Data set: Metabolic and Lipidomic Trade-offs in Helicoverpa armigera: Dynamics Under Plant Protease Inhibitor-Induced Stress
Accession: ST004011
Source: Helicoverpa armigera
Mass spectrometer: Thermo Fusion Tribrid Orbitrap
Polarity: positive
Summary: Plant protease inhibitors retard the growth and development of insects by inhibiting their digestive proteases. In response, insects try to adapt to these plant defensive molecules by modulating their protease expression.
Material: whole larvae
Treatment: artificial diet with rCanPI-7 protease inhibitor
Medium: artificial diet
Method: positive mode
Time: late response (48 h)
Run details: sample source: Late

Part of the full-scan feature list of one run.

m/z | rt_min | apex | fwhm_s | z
745.5309 | 7.60 | 1.2e5 | 13 | 1
792.5637 | 7.60 | 1.1e5 | 32 | 1
810.5213 | 7.60 | 9.6e4 | 11 | -
812.6045 | 7.60 | 8.9e4 | 15 | 1
675.5128 | 7.60 | 8.3e4 | 15 | -
950.6293 | 7.63 | 9.6e5 | 9 | 1
955.5847 | 7.63 | 8.8e5 | 7 | 1
947.4961 | 7.63 | 6.9e5 | 67 | -
818.5833 | 7.63 | 6.3e5 | 52 | 1
840.5664 | 7.63 | 1.9e5 | 11 | 1
1022.6505 | 7.63 | 1.7e5 | 9 | 1
770.5288 | 7.63 | 1.6e5 | 13 | -
1027.6059 | 7.63 | 1.2e5 | 7 | 1
992.4637 | 7.63 | 1.2e5 | 9 | -
1059.4473 | 7.63 | 9.7e4 | 9 | -
968.6038 | 7.63 | 8.0e4 | 9 | 1
581.4097 | 7.66 | 9.7e5 | 13 | 2
846.5733 | 7.66 | 2.6e5 | 17 | 2
668.5056 | 7.66 | 1.9e5 | 13 | 1
411.2630 | 7.66 | 1.3e5 | 17 | 1
436.3391 | 7.66 | 7.3e4 | 17 | -
1144.7860 | 7.69 | 2.8e5 | 15 | 1
440.4432 | 7.69 | 1.7e5 | 15 | 1
522.4330 | 7.69 | 1.6e5 | 13 | 1
413.2633 | 7.72 | 9.2e5 | 17 | 1
494.3572 | 7.72 | 5.7e5 | 15 | 1
824.5601 | 7.72 | 3.9e5 | 17 | 2
756.5574 | 7.72 | 3.4e5 | 15 | 1
725.5632 | 7.72 | 2.0e5 | 15 | 1
279.1571 | 7.72 | 1.8e5 | 20 | -
337.2713 | 7.72 | 1.7e5 | 26 | 1
673.4607 | 7.72 | 1.1e5 | 17 | 1
905.4883 | 7.72 | 9.4e4 | 24 | -
429.2372 | 7.72 | 6.8e4 | 46 | -
546.3422 | 7.75 | 1.2e6 | 13 | 1
559.3965 | 7.75 | 8.9e5 | 15 | 2
1100.7596 | 7.75 | 8.9e5 | 15 | 1
539.3105 | 7.75 | 8.3e5 | 26 | 1
397.3800 | 7.75 | 3.3e5 | 9 | 1
628.4167 | 7.75 | 2.0e5 | 15 | 1
563.3686 | 7.75 | 1.3e5 | 11 | -
727.5187 | 7.78 | 6.1e5 | 17 | 1
802.5471 | 7.78 | 5.6e5 | 17 | 2
607.2977 | 7.78 | 3.1e5 | 32 | 1
263.2350 | 7.78 | 2.1e5 | 19 | 1
312.2874 | 7.78 | 1.6e5 | 13 | -
478.4069 | 7.78 | 1.2e5 | 13 | 1
561.4125 | 7.78 | 7.0e4 | 13 | 2
907.5042 | 7.82 | 4.5e5 | 26 | 1
295.2610 | 7.82 | 3.0e5 | 15 | 1
496.3728 | 7.82 | 3.0e5 | 13 | 1
772.5077 | 7.82 | 1.8e5 | 19 | 1
836.5361 | 7.82 | 1.8e5 | 35 | 1
780.5339 | 7.85 | 6.0e5 | 17 | 2
661.5111 | 7.85 | 2.2e5 | 26 | 1
675.2848 | 7.85 | 1.9e5 | 33 | 1
616.5260 | 7.85 | 1.6e5 | 15 | 1
453.3308 | 7.85 | 1.5e5 | 19 | -
437.4435 | 7.85 | 1.5e5 | 19 | 1
597.2689 | 7.85 | 8.2e4 | 32 | -
1056.7336 | 7.88 | 1.4e6 | 15 | 1
371.3129 | 7.88 | 1.3e6 | 15 | 1
448.3754 | 7.88 | 7.7e5 | 15 | 1
537.3836 | 7.88 | 6.9e5 | 17 | 2
393.2947 | 7.88 | 4.4e5 | 19 | 1
470.4536 | 7.88 | 2.9e5 | 20 | 1
259.1885 | 7.88 | 9.0e4 | 13 | -
738.5015 | 7.91 | 2.5e5 | 20 | 1
780.5498 | 7.91 | 1.8e5 | 22 | -
828.4758 | 7.91 | 1.6e5 | 17 | 1
1060.7666 | 7.91 | 1.5e5 | 11 | 1
539.3992 | 7.91 | 1.2e5 | 13 | 2
434.3809 | 7.91 | 6.7e4 | 13 | -
758.5212 | 7.94 | 8.1e5 | 19 | 2
754.4972 | 7.94 | 3.5e5 | 24 | 1
792.5704 | 7.94 | 3.1e5 | 15 | 1
966.6246 | 7.94 | 1.6e5 | 20 | 1
545.3947 | 7.94 | 1.1e5 | 11 | 1
955.5845 | 7.97 | 9.6e5 | 13 | 1
368.4225 | 7.97 | 4.2e5 | 20 | 1
567.3766 | 7.97 | 2.4e5 | 15 | 1
971.5569 | 7.97 | 2.1e5 | 13 | 1
743.2718 | 7.97 | 1.1e5 | 33 | -
837.5676 | 7.97 | 9.0e4 | 15 | 2
736.5083 | 8.00 | 1.0e6 | 15 | 2
820.5417 | 8.00 | 3.4e5 | 22 | 1
818.5257 | 8.00 | 3.1e5 | 22 | 1
1016.7398 | 8.00 | 3.1e5 | 11 | 1
515.3706 | 8.00 | 1.5e5 | 15 | 2
738.5465 | 8.00 | 1.0e5 | 19 | 1
781.5539 | 8.00 | 9.8e4 | 22 | -
977.6404 | 8.00 | 8.6e4 | 11 | 1
593.3920 | 8.03 | 1.3e5 | 15 | 1
633.4799 | 8.03 | 1.2e5 | 13 | 1
952.6083 | 8.03 | 1.0e5 | 11 | 1
820.5920 | 8.03 | 9.0e4 | 35 | -
714.4952 | 8.06 | 9.7e5 | 17 | 2
957.5636 | 8.06 | 1.2e5 | 13 | 1
386.3965 | 8.06 | 6.7e4 | 22 | -
762.4892 | 8.09 | 5.9e5 | 11 | 1
